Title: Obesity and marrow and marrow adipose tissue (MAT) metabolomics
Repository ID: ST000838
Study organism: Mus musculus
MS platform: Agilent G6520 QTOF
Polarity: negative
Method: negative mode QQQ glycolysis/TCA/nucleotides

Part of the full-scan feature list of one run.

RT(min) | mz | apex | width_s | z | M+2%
14.65 | 270.898 | 7.3e2 | 46 | - | -
14.65 | 515.282 | 5.7e2 | 12 | - | -
14.67 | 309.104 | 6.5e2 | 8 | - | -
14.67 | 153.867 | 5.0e2 | 23 | - | -
14.67 | 416.268 | 4.3e2 | 8 | - | -
14.68 | 209.934 | 4.9e2 | 43 | - | -
14.68 | 491.270 | 3.8e2 | 9 | - | -
14.70 | 272.885 | 8.8e2 | 51 | - | -
14.70 | 250.977 | 4.6e2 | 17 | - | -
14.70 | 473.272 | 4.2e2 | 25 | - | -
14.72 | 529.295 | 6.0e2 | 8 | - | -
14.73 | 504.278 | 4.0e2 | 9 | - | -
14.73 | 277.144 | 3.4e2 | 8 | - | -
14.73 | 341.032 | 3.4e2 | 20 | - | -
14.73 | 347.089 | 3.1e2 | 7 | - | -
14.75 | 119.032 | 7.4e2 | 12 | - | -
14.75 | 462.273 | 5.8e2 | 17 | - | -
14.75 | 257.930 | 4.4e2 | 47 | - | -
14.75 | 502.268 | 4.0e2 | 10 | - | -
14.77 | 529.289 | 7.1e2 | 44 | - | -
14.77 | 198.955 | 6.8e2 | 10 | - | -
14.77 | 407.281 | 4.5e2 | 17 | - | -
14.77 | 330.915 | 3.5e2 | 7 | - | -
14.78 | 488.284 | 8.2e2 | 10 | - | -
14.78 | 513.300 | 6.6e2 | 13 | - | -
14.78 | 294.887 | 6.4e2 | 20 | - | -
14.78 | 446.239 | 3.9e2 | 9 | - | -
14.80 | 207.067 | 1.1e3 | 10 | - | -
14.80 | 505.274 | 5.5e2 | 6 | - | -
14.80 | 329.091 | 5.3e2 | 9 | - | -
14.80 | 527.279 | 3.9e2 | 6 | - | -
14.80 | 350.865 | 3.2e2 | 11 | - | -
14.82 | 306.077 | 5.1e2 | 18 | - | -
14.82 | 365.888 | 4.6e2 | 33 | - | -
14.82 | 471.262 | 3.2e2 | 8 | - | -
14.82 | 269.249 | 3.2e2 | 11 | - | -
14.83 | 352.858 | 5.6e2 | 6 | - | -
14.83 | 311.904 | 4.3e2 | 16 | - | -
14.83 | 531.295 | 4.1e2 | 10 | - | -
14.83 | 304.062 | 3.7e2 | 5 | - | -
14.85 | 176.045 | 3.9e2 | 7 | - | -
14.87 | 515.287 | 7.6e2 | 17 | - | -
14.87 | 290.906 | 5.3e2 | 31 | - | -
14.87 | 635.356 | 4.9e2 | 58 | - | -
14.87 | 253.214 | 4.1e2 | 13 | - | -
14.88 | 174.955 | 8.8e2 | 108 | - | -
14.90 | 136.891 | 5.5e2 | 64 | - | -
14.90 | 490.281 | 4.6e2 | 19 | - | -
14.90 | 530.309 | 4.4e2 | 8 | - | -
14.90 | 446.235 | 3.8e2 | 8 | - | -
14.90 | 132.867 | 3.1e2 | 9 | - | -
14.92 | 312.905 | 1.1e3 | 91 | - | -
14.92 | 444.247 | 6.1e2 | 16 | - | -
14.93 | 112.051 | 3.7e2 | 7 | - | -
14.93 | 671.335 | 3.5e2 | 18 | - | -
14.95 | 116.972 | 5.2e2 | 13 | - | -
14.95 | 517.281 | 4.9e2 | 21 | - | -
14.95 | 153.868 | 4.5e2 | 14 | - | -
14.95 | 141.019 | 3.9e2 | 10 | - | -
14.97 | 336.898 | 1.1e3 | 62 | - | -
14.97 | 515.280 | 7.2e2 | 19 | - | -
14.97 | 513.296 | 7.0e2 | 19 | 1 | -
14.97 | 341.033 | 3.6e2 | 9 | - | -
14.98 | 339.032 | 8.4e2 | 38 | - | -
14.98 | 274.050 | 7.5e2 | 14 | - | -
14.98 | 502.265 | 5.5e2 | 14 | - | -
15.00 | 119.035 | 7.3e2 | 18 | - | -
15.00 | 130.087 | 4.6e2 | 6 | - | -
15.00 | 330.919 | 4.3e2 | 7 | - | -
15.01 | 472.248 | 7.3e2 | 35 | - | -
15.01 | 209.936 | 5.5e2 | 15 | - | -
15.01 | 458.223 | 3.7e2 | 16 | - | -
15.03 | 253.023 | 4.9e2 | 9 | - | -
15.03 | 485.265 | 4.0e2 | 37 | - | -
15.03 | 197.957 | 3.2e2 | 7 | - | -
15.05 | 311.907 | 4.9e2 | 14 | - | -
15.06 | 210.994 | 6.0e2 | 6 | - | -
15.06 | 227.201 | 4.4e2 | 8 | - | -
15.08 | 780.015 | 6.6e2 | 5 | - | -
15.08 | 460.234 | 4.4e2 | 11 | - | -
15.08 | 491.267 | 4.4e2 | 27 | - | -
15.08 | 331.103 | 4.1e2 | 11 | - | -
15.08 | 637.336 | 4.1e2 | 8 | - | -
15.08 | 527.281 | 4.0e2 | 5 | - | -
15.08 | 235.920 | 3.0e2 | 9 | - | -
15.10 | 778.019 | 6.7e2 | 6 | - | -
15.10 | 306.072 | 5.5e2 | 9 | - | -
15.10 | 388.127 | 4.4e2 | 6 | - | -
15.10 | 116.970 | 4.3e2 | 6 | - | -
15.10 | 170.834 | 3.9e2 | 8 | - | -
15.11 | 257.934 | 9.1e2 | 60 | - | -
15.11 | 517.277 | 5.5e2 | 40 | - | -
15.11 | 92.928 | 4.2e2 | 12 | - | -
15.11 | 330.922 | 4.1e2 | 13 | - | -
15.11 | 562.039 | 4.0e2 | 16 | - | -
15.11 | 532.309 | 2.9e2 | 7 | - | -
15.13 | 311.169 | 2.9e2 | 9 | - | -
15.13 | 440.873 | 2.9e2 | 12 | - | -
15.15 | 515.279 | 5.3e2 | 5 | - | -
15.15 | 727.364 | 3.6e2 | 14 | - | -
15.16 | 290.906 | 4.9e2 | 22 | - | -
15.16 | 419.211 | 4.3e2 | 17 | - | -
15.16 | 294.888 | 4.3e2 | 12 | - | -
15.16 | 325.179 | 3.0e2 | 4 | - | -
15.18 | 407.280 | 2.8e2 | 10 | - | -
15.20 | 504.292 | 4.9e2 | 14 | - | -
15.20 | 261.057 | 4.0e2 | 15 | - | -
15.20 | 329.095 | 3.7e2 | 17 | - | -
15.21 | 158.846 | 3.2e2 | 8 | - | -
15.23 | 327.018 | 1.1e3 | 41 | - | -
15.23 | 345.090 | 1.0e3 | 101 | - | -
15.23 | 513.292 | 7.6e2 | 51 | - | -
15.23 | 471.944 | 6.8e2 | 23 | - | -
15.25 | 470.257 | 9.3e2 | 60 | - | -
15.25 | 92.929 | 7.3e2 | 5 | - | -
15.25 | 211.000 | 6.5e2 | 13 | - | -
15.25 | 472.252 | 6.3e2 | 32 | - | -
15.25 | 486.255 | 6.0e2 | 22 | - | -
15.26 | 446.237 | 4.2e2 | 21 | - | -
15.28 | 662.102 | 4.3e2 | 16 | - | -
15.28 | 671.333 | 3.6e2 | 13 | - | -
15.28 | 338.895 | 3.3e2 | 11 | - | -
15.28 | 404.991 | 2.9e2 | 10 | - | -
15.30 | 462.268 | 6.7e2 | 41 | - | -
15.30 | 141.017 | 6.4e2 | 20 | - | -
15.30 | 259.926 | 5.0e2 | 22 | - | -
15.30 | 330.924 | 4.5e2 | 6 | - | -
15.30 | 235.924 | 3.4e2 | 6 | - | -
15.31 | 270.903 | 6.0e2 | 16 | - | -
15.31 | 365.890 | 4.4e2 | 16 | - | -
15.33 | 347.092 | 5.2e2 | 18 | - | -
15.33 | 531.290 | 4.6e2 | 15 | - | -
15.33 | 335.903 | 4.1e2 | 12 | - | -
15.35 | 174.838 | 3.5e2 | 10 | - | -
15.35 | 560.875 | 3.3e2 | 6 | - | -
15.36 | 274.055 | 6.4e2 | 7 | - | -
15.36 | 337.899 | 4.6e2 | 28 | - | -
15.36 | 499.278 | 4.6e2 | 12 | - | -
15.38 | 460.231 | 4.2e2 | 10 | - | -
15.38 | 253.217 | 3.4e2 | 6 | - | -
15.40 | 515.287 | 6.8e2 | 29 | - | -
15.40 | 542.060 | 5.0e2 | 7 | - | -
15.40 | 293.891 | 4.9e2 | 17 | - | -
15.41 | 209.933 | 4.4e2 | 16 | - | -
15.45 | 419.216 | 4.1e2 | 12 | - | -
15.46 | 418.221 | 4.0e2 | 10 | - | -
15.46 | 445.235 | 3.8e2 | 11 | - | -
15.46 | 158.846 | 3.8e2 | 9 | - | -
15.46 | 371.869 | 3.1e2 | 12 | - | -
15.48 | 352.860 | 4.7e2 | 28 | - | -
15.48 | 130.087 | 3.6e2 | 8 | - | -
15.50 | 311.910 | 4.6e2 | 6 | - | -
15.50 | 153.868 | 3.3e2 | 9 | - | -
15.50 | 227.203 | 3.2e2 | 11 | - | -
15.51 | 444.240 | 7.1e2 | 95 | - | -
15.51 | 505.281 | 5.8e2 | 19 | - | -
15.53 | 513.297 | 7.0e2 | 18 | - | -
15.53 | 317.096 | 3.5e2 | 5 | - | -
15.55 | 339.035 | 9.5e2 | 57 | - | -
15.55 | 257.937 | 9.1e2 | 10 | - | -
15.55 | 345.091 | 7.8e2 | 46 | - | -
15.55 | 531.300 | 3.7e2 | 14 | - | -
15.56 | 722.060 | 6.3e2 | 4 | - | -
15.56 | 402.996 | 6.0e2 | 70 | - | -
15.56 | 721.065 | 4.6e2 | 5 | - | -
15.58 | 517.278 | 5.9e2 | 29 | - | -
15.58 | 168.989 | 5.7e2 | 15 | - | -
15.58 | 460.237 | 3.6e2 | 11 | - | -
15.60 | 306.077 | 4.9e2 | 26 | - | -
15.60 | 530.317 | 4.9e2 | 34 | - | -
15.60 | 330.922 | 4.7e2 | 15 | - | -
15.60 | 380.906 | 4.3e2 | 15 | - | -
15.61 | 529.290 | 5.7e2 | 10 | - | -
15.63 | 311.904 | 6.8e2 | 14 | - | -
15.64 | 284.268 | 1.0e3 | 58 | - | -
15.64 | 337.899 | 3.3e2 | 9 | - | -
15.66 | 327.018 | 9.8e2 | 45 | - | -
15.66 | 396.866 | 9.2e2 | 44 | - | -
15.66 | 348.874 | 9.0e2 | 36 | - | -
15.66 | 259.922 | 4.9e2 | 22 | - | -
15.66 | 176.046 | 4.3e2 | 17 | - | -
15.68 | 274.052 | 6.3e2 | 31 | - | -
15.68 | 338.897 | 4.1e2 | 46 | - | -
15.68 | 329.094 | 3.6e2 | 19 | - | -
15.69 | 141.017 | 4.9e2 | 13 | - | -
15.69 | 227.199 | 2.9e2 | 9 | - | -
15.71 | 270.900 | 7.1e2 | 28 | - | -
15.71 | 499.279 | 4.2e2 | 9 | - | -
15.71 | 671.339 | 3.2e2 | 9 | - | -
15.71 | 449.291 | 3.1e2 | 8 | - | -
15.73 | 194.906 | 8.5e2 | 17 | - | -
15.73 | 433.295 | 7.4e2 | 18 | - | -
15.73 | 444.244 | 6.7e2 | 14 | - | -
15.73 | 462.271 | 6.2e2 | 14 | - | -
15.73 | 446.237 | 5.2e2 | 19 | - | -
15.73 | 673.335 | 3.8e2 | 5 | - | -
15.73 | 516.281 | 3.8e2 | 8 | - | -
15.73 | 727.362 | 3.0e2 | 12 | - | -
15.74 | 365.891 | 5.8e2 | 13 | - | -
15.74 | 253.217 | 5.2e2 | 15 | - | -
15.74 | 491.268 | 4.5e2 | 9 | - | -
15.74 | 499.270 | 3.4e2 | 9 | - | -
15.74 | 347.090 | 3.0e2 | 9 | - | -
15.76 | 199.807 | 9.2e2 | 7 | - | -
15.76 | 397.865 | 3.0e2 | 9 | - | -
15.78 | 209.935 | 6.2e2 | 23 | - | -
15.78 | 442.867 | 4.6e2 | 11 | - | -
15.78 | 250.976 | 4.0e2 | 6 | - | -
15.78 | 445.242 | 3.0e2 | 10 | - | -
15.78 | 415.179 | 2.9e2 | 14 | - | -
15.79 | 158.846 | 3.1e2 | 13 | - | -
15.81 | 471.262 | 3.9e2 | 23 | - | -
15.81 | 532.308 | 3.3e2 | 8 | - | -
15.84 | 253.021 | 6.6e2 | 10 | - | -
15.84 | 473.267 | 4.1e2 | 8 | - | -
15.84 | 310.103 | 4.0e2 | 7 | - | -
15.88 | 471.943 | 1.1e3 | 10 | - | -
15.88 | 720.061 | 9.2e2 | 7 | - | -
15.88 | 462.266 | 7.8e2 | 5 | - | -
15.88 | 341.035 | 4.0e2 | 22 | - | -
15.89 | 274.057 | 5.7e2 | 8 | - | -
15.89 | 505.276 | 5.2e2 | 13 | - | -
15.89 | 335.905 | 5.1e2 | 7 | - | -
15.89 | 458.225 | 4.2e2 | 19 | - | -
15.89 | 485.261 | 3.8e2 | 19 | - | -
15.91 | 352.860 | 7.4e2 | 20 | - | -
15.91 | 464.267 | 5.7e2 | 22 | - | -
15.91 | 504.286 | 4.9e2 | 7 | - | -
15.91 | 294.888 | 4.9e2 | 33 | - | -
15.91 | 108.902 | 4.0e2 | 12 | - | -
15.93 | 421.223 | 5.7e2 | 6 | - | -
15.93 | 531.303 | 4.6e2 | 14 | - | -
15.93 | 326.021 | 4.5e2 | 35 | - | -
15.93 | 673.339 | 3.8e2 | 6 | - | -
15.94 | 472.250 | 5.4e2 | 16 | - | -
15.94 | 250.982 | 5.4e2 | 10 | - | -
15.94 | 136.893 | 4.9e2 | 7 | - | -
15.94 | 671.340 | 4.3e2 | 9 | - | -
15.94 | 491.266 | 3.7e2 | 6 | - | -
15.96 | 198.953 | 7.2e2 | 19 | - | -
15.96 | 486.256 | 5.7e2 | 32 | - | -
15.96 | 119.033 | 5.7e2 | 12 | - | -
15.96 | 472.257 | 5.5e2 | 7 | - | -
15.98 | 504.294 | 6.1e2 | 17 | - | -
15.98 | 337.900 | 5.4e2 | 30 | - | -
15.98 | 290.907 | 4.8e2 | 32 | - | -
15.98 | 375.181 | 3.2e2 | 7 | - | -
15.99 | 293.891 | 5.8e2 | 44 | - | -
15.99 | 365.889 | 5.6e2 | 16 | - | -
15.99 | 530.314 | 5.5e2 | 22 | - | -
15.99 | 280.096 | 4.5e2 | 9 | - | -
15.99 | 227.202 | 4.4e2 | 6 | - | -
16.01 | 289.909 | 7.8e2 | 35 | - | -
16.01 | 517.275 | 6.9e2 | 14 | - | -
16.01 | 235.924 | 4.1e2 | 27 | - | -
16.01 | 313.910 | 3.2e2 | 8 | - | -
16.01 | 534.811 | 2.9e2 | 9 | - | -
16.03 | 270.900 | 7.9e2 | 50 | - | -
16.03 | 272.885 | 7.7e2 | 29 | - | -
16.03 | 306.075 | 5.7e2 | 17 | - | -
16.03 | 446.241 | 4.6e2 | 4 | - | -
16.03 | 176.045 | 4.2e2 | 20 | - | -
16.03 | 136.935 | 4.1e2 | 12 | - | -
16.03 | 412.822 | 3.7e2 | 12 | - | -
16.04 | 274.053 | 6.2e2 | 14 | - | -
16.04 | 502.266 | 4.5e2 | 13 | - | -
16.04 | 499.282 | 4.3e2 | 13 | - | -
16.04 | 532.315 | 3.5e2 | 10 | - | -
16.06 | 663.355 | 5.2e2 | 5 | - | -
16.06 | 527.282 | 3.3e2 | 17 | - | -
16.08 | 515.284 | 8.7e2 | 75 | - | -
16.08 | 325.172 | 5.6e2 | 33 | - | -
16.09 | 279.234 | 7.7e2 | 39 | - | -
16.09 | 173.958 | 6.9e2 | 57 | - | -
16.09 | 444.240 | 6.4e2 | 23 | - | -
16.09 | 317.096 | 3.1e2 | 8 | - | -
16.11 | 253.220 | 4.6e2 | 5 | - | -
16.11 | 517.287 | 4.4e2 | 5 | - | -
16.13 | 371.870 | 4.5e2 | 11 | - | -
16.14 | 136.891 | 6.7e2 | 50 | - | -
16.14 | 440.874 | 4.3e2 | 50 | - | -
16.14 | 168.988 | 4.1e2 | 11 | - | -
16.16 | 257.933 | 8.3e2 | 17 | - | -
16.16 | 335.905 | 5.5e2 | 10 | - | -
16.16 | 527.275 | 3.5e2 | 6 | - | -
16.18 | 289.097 | 4.2e2 | 7 | - | -
16.18 | 153.868 | 2.9e2 | 16 | - | -
16.19 | 501.271 | 7.6e2 | 8 | - | -
16.21 | 348.873 | 1.0e3 | 63 | - | -
16.21 | 637.345 | 4.7e2 | 13 | - | -
16.21 | 326.022 | 3.8e2 | 10 | - | -
16.21 | 663.351 | 3.6e2 | 7 | - | -
16.23 | 541.057 | 9.1e2 | 10 | - | -
16.23 | 272.889 | 6.1e2 | 11 | - | -
16.24 | 529.293 | 7.4e2 | 58 | - | -
16.24 | 250.979 | 4.4e2 | 5 | - | -
16.26 | 530.321 | 6.2e2 | 49 | - | -
16.26 | 141.017 | 4.0e2 | 11 | - | -
16.26 | 460.229 | 3.5e2 | 5 | - | -
16.29 | 527.275 | 2.9e2 | 7 | - | -
16.31 | 294.893 | 3.6e2 | 7 | - | -
16.32 | 337.897 | 5.9e2 | 8 | - | -
16.32 | 170.832 | 4.5e2 | 8 | - | -
16.34 | 274.052 | 5.7e2 | 26 | - | -
16.36 | 209.933 | 6.8e2 | 17 | - | -
16.36 | 473.266 | 5.9e2 | 37 | - | -
16.36 | 486.252 | 5.1e2 | 13 | - | -
16.36 | 314.907 | 4.9e2 | 22 | - | -
16.37 | 199.804 | 1.1e3 | 94 | - | -
16.37 | 402.999 | 5.3e2 | 13 | - | -
16.37 | 418.236 | 4.5e2 | 5 | - | -
16.37 | 527.284 | 4.2e2 | 14 | - | -
16.39 | 472.249 | 6.8e2 | 8 | - | -
16.39 | 460.236 | 4.1e2 | 10 | - | -
16.39 | 519.281 | 3.2e2 | 8 | - | -
16.39 | 380.908 | 3.0e2 | 7 | - | -
16.41 | 194.907 | 8.2e2 | 19 | - | -
16.41 | 444.244 | 7.8e2 | 18 | - | -
16.41 | 505.281 | 5.9e2 | 26 | - | -
16.41 | 294.890 | 5.8e2 | 30 | - | -
16.41 | 253.018 | 4.7e2 | 7 | - | -
16.41 | 663.338 | 4.4e2 | 29 | - | -
16.41 | 531.295 | 4.1e2 | 7 | - | -
16.41 | 372.871 | 3.5e2 | 5 | - | -
16.42 | 501.266 | 9.3e2 | 100 | - | -
16.42 | 130.993 | 7.2e2 | 25 | - | -
16.42 | 119.033 | 7.1e2 | 6 | - | -
16.42 | 365.892 | 6.4e2 | 20 | - | -
16.42 | 671.339 | 4.1e2 | 5 | - | -
16.42 | 290.908 | 3.8e2 | 7 | - | -
16.42 | 412.823 | 3.6e2 | 5 | - | -
16.42 | 447.272 | 3.2e2 | 15 | - | -
16.44 | 513.293 | 7.4e2 | 38 | - | -
16.46 | 490.287 | 6.6e2 | 7 | - | -
16.46 | 419.211 | 4.2e2 | 12 | - | -
16.46 | 637.340 | 4.2e2 | 8 | - | -
16.46 | 350.868 | 4.1e2 | 10 | - | -
16.46 | 233.061 | 4.0e2 | 14 | - | -
16.46 | 491.276 | 3.8e2 | 17 | - | -
16.47 | 517.284 | 5.1e2 | 9 | - | -
16.47 | 446.234 | 4.5e2 | 15 | - | -
16.47 | 136.935 | 4.0e2 | 18 | - | -
16.49 | 367.885 | 3.7e2 | 17 | - | -
16.51 | 238.978 | 8.0e2 | 17 | - | -
16.51 | 259.925 | 5.3e2 | 8 | - | -
16.52 | 272.883 | 7.6e2 | 16 | - | -
16.52 | 250.982 | 4.0e2 | 7 | - | -
16.54 | 474.842 | 3.4e2 | 31 | - | -
16.56 | 470.257 | 8.2e2 | 90 | - | -
16.56 | 365.888 | 7.3e2 | 19 | - | -
16.56 | 330.924 | 5.8e2 | 11 | - | -
16.56 | 485.266 | 5.1e2 | 17 | - | -
16.57 | 350.862 | 4.1e2 | 6 | - | -
16.57 | 449.289 | 3.7e2 | 9 | - | -
16.59 | 311.905 | 8.7e2 | 23 | - | -
16.59 | 294.891 | 5.9e2 | 9 | - | -
16.59 | 290.905 | 4.9e2 | 12 | - | -
16.59 | 729.159 | 4.1e2 | 8 | - | -
16.61 | 313.908 | 3.9e2 | 20 | - | -
16.61 | 277.138 | 3.7e2 | 8 | - | -
16.61 | 332.916 | 3.3e2 | 11 | - | -
16.62 | 293.892 | 7.6e2 | 13 | - | -
16.62 | 471.941 | 6.5e2 | 34 | - | -
16.62 | 527.278 | 4.2e2 | 15 | - | -
16.62 | 673.345 | 4.1e2 | 9 | - | -
16.64 | 728.151 | 9.6e2 | 11 | - | -
16.64 | 257.932 | 7.2e2 | 13 | - | -
16.64 | 418.229 | 3.5e2 | 8 | - | -
16.66 | 345.094 | 4.6e2 | 8 | - | -
16.67 | 315.040 | 8.8e2 | 11 | - | -
16.67 | 238.978 | 4.7e2 | 13 | - | -
16.67 | 253.020 | 4.0e2 | 7 | - | -
16.67 | 445.239 | 3.9e2 | 12 | - | -
16.67 | 434.300 | 3.3e2 | 9 | - | -
16.69 | 310.104 | 2.9e2 | 5 | - | -
16.71 | 463.268 | 1.1e3 | 13 | - | -
16.71 | 501.271 | 9.2e2 | 13 | - | -
16.71 | 284.269 | 8.0e2 | 22 | - | -
16.71 | 335.902 | 5.5e2 | 17 | - | -
16.71 | 274.055 | 5.0e2 | 10 | - | -
16.72 | 325.176 | 6.0e2 | 11 | - | -
16.72 | 337.896 | 5.3e2 | 11 | - | -
16.72 | 332.920 | 4.0e2 | 11 | - | -
16.72 | 367.882 | 3.5e2 | 10 | - | -
16.74 | 290.907 | 7.4e2 | 33 | - | -
16.74 | 371.869 | 5.5e2 | 31 | - | -
16.74 | 402.992 | 5.0e2 | 9 | - | -
16.74 | 270.901 | 4.8e2 | 11 | - | -
16.74 | 534.811 | 3.4e2 | 23 | - | -
16.76 | 312.904 | 1.0e3 | 8 | - | -
16.76 | 412.826 | 4.8e2 | 22 | - | -
16.76 | 176.044 | 4.1e2 | 13 | - | -
16.76 | 418.222 | 3.8e2 | 7 | - | -
16.76 | 673.331 | 3.2e2 | 10 | - | -
16.77 | 272.886 | 6.5e2 | 15 | - | -
16.77 | 491.264 | 4.8e2 | 15 | - | -
16.79 | 352.859 | 6.8e2 | 37 | - | -
16.81 | 444.241 | 1.0e3 | 51 | - | -
16.81 | 515.291 | 9.8e2 | 6 | - | -
16.81 | 248.046 | 4.6e2 | 9 | - | -
